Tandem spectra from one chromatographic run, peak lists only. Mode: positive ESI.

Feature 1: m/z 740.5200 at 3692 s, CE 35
599.5306 <100> 720.6247 <5>

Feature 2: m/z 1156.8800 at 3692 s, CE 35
526.5594 <37> 539.2795 <28> 552.7131 <46> 581.5748 <34> 603.4840 <31> 682.5326 <71> 711.0294 <89> 864.9919 <18> 929.0580 <100> 986.9685 <50> 1007.6292 <87> 1024.5446 <69> 1057.6045 <57> 1074.1235 <78> 1094.8484 <21> 1100.8474 <46> 1109.0936 <25> 1138.5924 <76>

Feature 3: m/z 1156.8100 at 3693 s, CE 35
475.1567 <16> 583.5549 <17> 603.4958 <19> 622.5361 <25> 682.4629 <35> 837.2186 <30> 892.6255 <15> 960.7284 <34> 1007.5413 <100> 1045.8545 <15> 1079.0613 <66> 1084.0068 <38> 1092.5887 <100> 1096.3158 <67> 1100.9546 <61> 1112.8938 <40> 1114.5381 <33> 1135.3658 <32>

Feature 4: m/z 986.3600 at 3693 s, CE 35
475.4754 <9> 786.4805 <11> 811.6283 <9> 819.4087 <14> 848.0182 <13> 867.2888 <19> 914.4886 <13> 942.6816 <20> 943.6191 <10> 948.7131 <25> 953.3022 <10> 962.7229 <19> 965.0498 <12> 965.7104 <21> 968.5770 <54> 969.7789 <100> 971.4137 <9> 972.1536 <29>

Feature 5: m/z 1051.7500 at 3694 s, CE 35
326.3401 <40> 853.7804 <15> 888.3888 <59> 913.4210 <59> 924.3860 <100> 927.6082 <26> 930.3888 <34> 952.9852 <23> 968.9043 <11> 986.4700 <81> 992.8577 <53> 1008.0253 <48> 1035.7104 <21>

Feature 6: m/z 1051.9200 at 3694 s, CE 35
477.4706 <28> 487.1349 <60> 559.0656 <87> 594.2388 <24> 736.6073 <21> 738.3173 <70> 747.3089 <42> 817.5432 <40> 829.7502 <52> 905.1097 <26> 920.6772 <100> 946.1448 <56> 983.8306 <35> 997.9697 <42> 1035.9550 <46>

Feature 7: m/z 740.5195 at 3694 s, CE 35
599.6206 <100>

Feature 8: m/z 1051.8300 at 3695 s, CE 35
666.2401 <15> 731.9376 <19> 774.5898 <10> 778.6274 <23> 803.6639 <16> 809.2964 <22> 820.8384 <11> 865.5508 <9> 888.8754 <24> 919.6757 <14> 920.6055 <24> 929.0168 <100> 938.3600 <25> 953.7410 <23> 964.6528 <15> 1021.7820 <20> 1033.5696 <13> 1034.9990 <27>

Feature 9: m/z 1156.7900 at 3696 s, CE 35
340.2421 <33> 475.3742 <35> 583.1097 <63> 608.5697 <46> 654.3981 <66> 682.2628 <61> 682.9199 <33> 745.5278 <61> 765.4952 <89> 822.5032 <59> 908.4264 <82> 953.8604 <32> 1007.8113 <81> 1021.7124 <34> 1025.4626 <42> 1040.2743 <29> 1127.0574 <81> 1137.9934 <100>

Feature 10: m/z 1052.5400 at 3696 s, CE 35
471.0593 <3> 491.3137 <21> 544.2461 <3> 562.3523 <9> 570.3467 <12> 643.4735 <4> 735.3973 <100> 736.1002 <5> 788.5238 <9> 806.4033 <32> 816.4316 <4> 859.5304 <5> 887.4746 <60> 998.4310 <9> 1034.4672 <7>

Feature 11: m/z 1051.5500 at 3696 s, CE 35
346.9984 <6> 625.2794 <4> 731.3304 <13> 776.4809 <14> 778.5812 <10> 805.8893 <10> 875.6384 <20> 888.5835 <33> 905.4709 <10> 915.3646 <14> 928.7660 <26> 929.6295 <96> 938.8171 <11> 1007.5789 <8> 1010.4285 <100> 1021.3315 <57> 1033.3043 <65> 1035.3922 <41>

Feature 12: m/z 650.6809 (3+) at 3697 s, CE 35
247.0211 <6> 318.2050 <3> 568.9732 <18> 641.5358 <4> 789.1617 <4> 817.2328 <72> 818.1973 <7> 852.7559 <100> 853.6801 <14> 1836.7352 <4> 1855.4679 <13> 1917.8915 <8> 1920.3910 <12> 1932.2761 <7> 1932.9601 <4> 1936.4822 <39> 1940.9021 <10> 1941.9330 <25>

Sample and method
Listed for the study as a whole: food metagenome, blank sample
Instrument: LTQ-FT (Thermo Fisher Scientific)
Sample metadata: organism: food metagenome; food: Cheeses (processed)
Dataset: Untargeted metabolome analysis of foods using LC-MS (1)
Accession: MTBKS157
